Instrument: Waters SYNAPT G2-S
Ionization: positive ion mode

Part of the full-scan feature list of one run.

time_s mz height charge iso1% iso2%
805 780.548 1.5e6 1 43 -
805 804.547 5.8e5 1 45 -
805 303.231 4.5e5 - - -
805 778.532 2.7e5 1 44 -
805 285.221 1.1e5 - - -
805 797.524 1.1e5 1 37 -
805 820.521 1.0e5 1 43 -
805 802.531 6.4e4 1 49 -
805 834.604 6.2e4 1 40 13
805 746.558 6.0e4 1 38 10
805 822.533 4.8e4 - - -
805 790.584 4.5e4 1 44 14
805 721.474 4.3e4 1 42 31
805 752.517 2.0e4 1 34 -
805 812.516 2.0e4 1 43 -
805 745.474 1.9e4 1 55 -
805 263.236 1.6e4 - - -
805 754.532 1.5e4 - - -
805 788.506 1.5e4 - - -
805 536.388 1.4e4 2 85 -
805 751.514 1.2e4 - - -
805 707.488 1.2e4 - - -
805 245.226 1.1e4 - - -
809 524.370 8.5e6 1 49 8
809 506.358 5.7e5 1 25 -
809 482.322 3.3e5 - - -
809 562.324 2.6e5 1 26 10
809 104.107 1.7e5 - - -
809 464.312 1.5e5 1 24 -
809 487.277 9.2e4 - - -
809 702.533 5.3e4 1 39 11
809 767.487 1.8e4 1 41 -
813 658.507 4.6e4 1 37 8
813 614.481 4.6e4 1 36 -
813 570.455 4.1e4 1 30 -
813 526.428 3.9e4 1 27 -
813 627.467 2.5e4 1 34 -
813 482.403 1.1e4 1 25 -
813 465.376 1.0e4 - - -
813 509.402 1.0e4 - - -
818 550.384 6.9e5 1 28 5
818 572.366 1.3e5 1 28 -
818 588.341 3.5e4 1 31 -
818 532.374 2.0e4 - - -
818 550.626 1.9e4 1 49 -
818 175.148 1.8e4 - - -
818 796.469 1.7e4 - - -
818 241.194 1.6e4 - - -
822 806.566 5.2e6 1 49 15
822 672.417 1.6e4 - - -
822 808.056 1.4e4 - - -
827 269.226 4.6e5 - - -
827 287.236 3.6e4 - - -
827 145.101 1.5e4 - - -
827 159.117 1.3e4 - - -
827 119.086 1.2e4 - - -
827 173.132 1.2e4 - - -
827 171.117 1.1e4 - - -
831 828.547 5.0e6 1 50 14
831 780.547 1.3e6 1 43 -
831 832.580 9.4e5 1 47 -
831 844.521 8.9e5 1 46 19
831 804.547 2.4e5 1 46 -
831 796.520 2.2e5 1 40 -
831 769.474 1.9e5 1 45 13
831 560.366 1.0e5 - - -
831 488.285 5.3e4 - - -
831 795.499 4.3e4 - - -
831 645.482 4.1e4 1 41 13
831 518.319 3.7e4 - - -
831 785.448 3.2e4 1 51 22
831 802.530 2.8e4 - - -
831 702.464 2.1e4 1 44 -
831 544.336 1.4e4 - - -
831 806.508 1.3e4 1 60 30
831 807.620 1.0e4 - - -
836 313.272 4.8e4 - - -
836 706.497 1.2e4 - - -
839 790.520 6.0e4 1 46 -
839 792.548 4.2e4 1 47 -
839 510.389 2.6e4 1 31 -
839 814.532 1.7e4 1 54 -
839 610.181 1.3e4 1 54 44
843 538.384 1.4e5 1 29 5
843 816.537 3.3e4 1 48 -
843 283.262 1.1e4 - - -
848 684.200 1.2e4 1 70 55
852 810.593 2.1e5 1 44 18
852 603.290 1.6e5 1 29 -
852 361.272 5.2e4 1 24 5
852 659.256 3.9e4 1 32 15
852 665.264 2.6e4 1 31 -
852 621.300 2.3e4 1 31 -
852 585.279 2.0e4 1 33 -
852 678.467 1.2e4 1 43 -
857 778.533 2.8e5 1 43 -
857 643.282 1.9e5 1 31 7
857 546.351 9.3e4 1 27 -
857 794.506 5.1e4 - - -
857 823.538 3.2e4 - - -
857 561.369 3.0e4 - - -
857 818.561 2.4e4 1 38 -
857 849.552 2.2e4 - - -
857 611.362 2.0e4 - - -
857 796.580 2.0e4 1 47 17
857 518.319 1.9e4 - - -
857 726.464 1.5e4 - - -
857 685.434 1.5e4 - - -
857 747.488 1.4e4 1 49 -
857 719.537 1.0e4 - - -
857 719.459 9.7e3 - - -
861 843.579 9.6e4 1 50 -
861 788.607 1.7e4 1 38 -
861 681.238 1.4e4 1 28 -
866 733.514 5.8e5 2 79 -
866 755.528 4.9e5 - - -
866 740.519 1.7e5 1 43 11
866 711.501 1.5e5 - - -
866 762.501 6.7e4 1 43 -
866 599.500 6.7e4 1 38 11
866 579.267 5.2e4 1 28 -
866 539.274 2.9e4 1 31 -
866 385.272 2.8e4 1 27 -
866 778.473 2.2e4 1 47 -
866 784.487 1.7e4 1 28 -
866 521.263 1.7e4 1 31 -
866 221.137 1.6e4 - - -
866 133.086 1.5e4 - - -
866 177.112 1.5e4 - - -
866 595.240 1.2e4 1 31 -
866 557.285 1.2e4 1 33 -
869 667.476 7.8e5 - - -
869 689.488 4.4e5 2 72 -
869 766.534 2.2e5 1 45 13
869 744.550 9.4e4 1 43 13
869 788.516 7.2e4 1 42 -
869 625.516 5.9e4 1 42 11
869 804.490 2.2e4 1 42 27
869 284.294 1.8e4 - - -
869 782.505 1.8e4 - - -
869 700.451 1.6e4 - - -
869 279.093 1.4e4 - - -
869 810.504 1.3e4 - - -
873 770.565 7.9e4 1 47 14
873 808.518 1.3e4 1 49 -
878 259.169 1.2e4 - - -
882 434.234 1.3e4 - - -
882 619.284 1.2e4 1 37 -
882 563.225 1.2e4 - - -
882 731.411 1.2e4 - - -
891 782.566 5.0e6 1 48 14
891 808.581 1.0e6 1 46 -
891 760.581 3.4e5 1 42 10
891 834.594 1.8e5 1 47 14
891 552.399 7.4e4 1 40 10
891 337.273 1.8e4 1 24 -
891 531.267 1.4e4 1 25 -
891 473.264 1.3e4 1 24 -
896 708.506 1.0e4 - - -
899 804.547 3.6e6 1 47 -
899 663.450 1.9e6 1 43 9
899 820.521 8.4e5 1 45 18
899 830.562 8.1e5 1 46 -
899 685.432 4.4e5 1 41 -
899 607.388 2.4e5 1 37 7
899 846.537 1.8e5 1 46 -
899 701.406 1.2e5 1 43 16
899 745.474 1.2e5 1 42 12
899 327.077 1.1e5 - - -
899 383.139 1.0e5 1 20 -
899 439.201 8.1e4 1 26 -
899 495.264 8.0e4 1 32 -
899 551.326 6.3e4 1 34 -
899 574.381 6.2e4 1 30 -
899 799.541 3.0e4 1 47 14
899 771.490 2.9e4 1 43 -
899 761.448 2.8e4 1 44 16
899 621.482 2.4e4 1 45 16
899 812.538 1.8e4 - - -
899 783.521 1.6e4 3 87 -
899 590.355 1.4e4 - - -
899 357.146 1.2e4 - - -
903 724.493 6.1e4 - - -
903 739.504 2.6e4 - - -
908 621.767 5.5e5 - - -
908 636.442 3.0e5 - - -
908 790.558 1.2e4 - - -
912 578.410 1.9e5 - - -
912 592.416 1.6e5 - - -
912 814.568 8.2e4 1 5 -
912 838.556 3.4e4 1 16 26
912 221.138 1.7e4 - - -
912 133.086 1.7e4 - - -
912 177.112 1.6e4 - - -
912 229.651 1.4e4 - - -
912 251.664 1.4e4 - - -
912 355.791 1.4e4 - - -
912 377.804 1.2e4 - - -
912 243.151 1.1e4 - - -
912 273.677 1.1e4 - - -
917 769.543 6.0e5 - - -
917 725.517 4.5e5 2 78 -
917 791.555 1.1e5 2 75 -
917 750.509 6.4e4 - - -
917 780.506 3.1e4 - - -
917 717.514 3.0e4 - - -
917 716.519 2.9e4 - - -
917 771.549 2.8e4 - - -
917 742.534 2.7e4 1 45 -
917 820.579 2.0e4 1 53 -
917 467.203 1.7e4 - - -
917 575.500 1.6e4 1 38 -
917 534.385 1.5e4 - - -
917 483.177 1.4e4 - - -
917 764.517 1.4e4 1 45 -
917 738.501 1.2e4 - - -
917 760.479 1.2e4 - - -
917 601.515 1.2e4 - - -
917 794.528 1.1e4 - - -
921 681.491 9.7e5 - - -
921 659.478 1.7e5 - - -
921 849.503 3.5e4 - - -
921 831.492 2.2e4 1 70 30
926 732.550 2.2e5 1 41 12
926 786.593 9.0e4 1 40 -
926 371.161 2.7e4 - - -
926 387.135 1.2e4 - - -
929 643.282 2.2e5 1 28 -
929 595.282 1.2e5 1 25 5
929 645.296 6.8e4 1 27 -
929 754.532 6.0e4 1 45 -
929 659.254 5.6e4 1 28 -
929 770.506 4.8e4 1 47 28
929 665.264 4.2e4 1 30 -
929 537.279 4.1e4 1 28 -
929 617.264 3.4e4 1 25 -
929 637.268 2.5e4 1 30 -
929 611.256 2.3e4 - - -
929 681.238 2.1e4 - - -
929 667.279 2.0e4 1 27 -
929 661.266 2.0e4 - - -
929 768.549 1.9e4 - - -
929 363.288 1.8e4 1 26 -
929 826.535 1.3e4 1 54 -
933 758.566 1.8e6 1 44 -
933 780.547 7.6e5 1 42 -
933 796.521 6.5e5 1 43 19
933 621.298 1.4e5 1 28 -
933 848.535 1.0e5 1 44 -
933 313.273 9.5e4 1 19 -
933 339.288 8.8e4 1 21 -
933 823.537 4.3e4 1 80 29
933 563.295 3.8e4 1 24 -
933 581.306 3.3e4 1 29 -
933 555.289 2.9e4 1 24 -
933 721.474 2.9e4 1 44 -
933 737.448 2.4e4 1 34 19
933 836.537 1.3e4 1 51 -
933 844.534 1.2e4 1 45 -
933 463.218 1.2e4 - - -
933 507.266 1.1e4 - - -
933 619.283 9.9e3 1 37 -
938 603.290 1.4e5 1 30 19
938 361.272 4.7e4 1 23 -
938 585.279 1.7e4 1 33 -
938 269.226 1.6e4 1 20 -
938 341.302 1.4e4 - - -
938 498.280 1.3e4 - - -
938 546.350 1.3e4 - - -
938 480.271 1.1e4 - - -
942 546.279 1.7e4 1 31 -
942 475.279 1.6e4 1 30 -
942 570.279 1.6e4 - - -
942 548.294 1.0e4 - - -
947 533.282 1.1e4 1 39 -
956 814.546 1.4e4 - - -
956 770.321 1.3e4 - - -
956 808.885 1.3e4 - - -
956 814.464 1.0e4 - - -
956 848.500 9.9e3 - - -
959 808.796 2.2e4 - - -
959 814.404 1.9e4 - - -
959 814.270 1.5e4 - - -
959 808.943 1.3e4 - - -
959 763.445 1.3e4 - - -
959 763.505 1.3e4 - - -
959 113.964 1.3e4 - - -
959 770.278 1.2e4 - - -
963 808.896 1.8e4 - - -
963 808.837 1.3e4 - - -
963 808.648 1.1e4 - - -
963 809.003 1.1e4 - - -
